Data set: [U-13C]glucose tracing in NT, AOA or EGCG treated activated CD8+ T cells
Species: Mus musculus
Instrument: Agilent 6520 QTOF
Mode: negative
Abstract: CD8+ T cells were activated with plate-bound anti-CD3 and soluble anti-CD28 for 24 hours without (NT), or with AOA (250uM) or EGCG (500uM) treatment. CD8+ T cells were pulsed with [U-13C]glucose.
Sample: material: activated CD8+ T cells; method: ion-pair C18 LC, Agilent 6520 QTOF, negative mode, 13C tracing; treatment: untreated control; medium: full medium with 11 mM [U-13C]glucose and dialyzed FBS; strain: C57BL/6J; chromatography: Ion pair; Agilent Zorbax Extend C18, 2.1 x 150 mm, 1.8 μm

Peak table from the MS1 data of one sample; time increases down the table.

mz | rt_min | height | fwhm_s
321.011 | 3.73 | 1.8e3 | 16
210.999 | 3.73 | 1.5e3 | 2
275.056 | 3.73 | 1.3e3 | 4
323.008 | 3.73 | 2.4e3 | 5
245.046 | 3.73 | 1.9e3 | 1
327.011 | 3.73 | 1.9e3 | 5
487.019 | 3.73 | 1.7e3 | 12
279.056 | 3.74 | 3.2e3 | 1
202.999 | 3.74 | 2.8e3 | 15
209.005 | 3.74 | 2.7e3 | 14
217.017 | 3.74 | 2.1e3 | 4
255.003 | 3.74 | 1.8e3 | 2
205.033 | 3.74 | 1.4e3 | 1
543.020 | 3.74 | 1.4e3 | 18
159.015 | 3.74 | 1.2e3 | 2
295.027 | 3.74 | 3.0e3 | 4
399.011 | 3.74 | 2.3e3 | 14
539.020 | 3.74 | 1.4e3 | 13
96.968 | 3.74 | 1.2e3 | 16
535.020 | 3.74 | 1.2e3 | 11
235.003 | 3.75 | 3.6e3 | 22
317.009 | 3.75 | 3.2e3 | 15
335.004 | 3.75 | 2.6e3 | 43
363.019 | 3.75 | 1.9e3 | 4
210.994 | 3.75 | 1.7e3 | 2
231.010 | 3.75 | 1.5e3 | 6
329.013 | 3.75 | 1.5e3 | 2
271.009 | 3.75 | 1.5e3 | 8
561.024 | 3.75 | 1.2e3 | 19
609.027 | 3.75 | 1.2e3 | 15
299.013 | 3.75 | 2.8e3 | 6
192.067 | 3.75 | 2.1e3 | 8
220.997 | 3.75 | 2.0e3 | 7
226.009 | 3.75 | 1.9e3 | 12
131.039 | 3.75 | 1.8e3 | 6
265.001 | 3.75 | 1.7e3 | 1
228.068 | 3.75 | 1.5e3 | 4
521.017 | 3.75 | 1.2e3 | 6
246.066 | 3.75 | 4.3e3 | 5
258.081 | 3.75 | 4.2e3 | 4
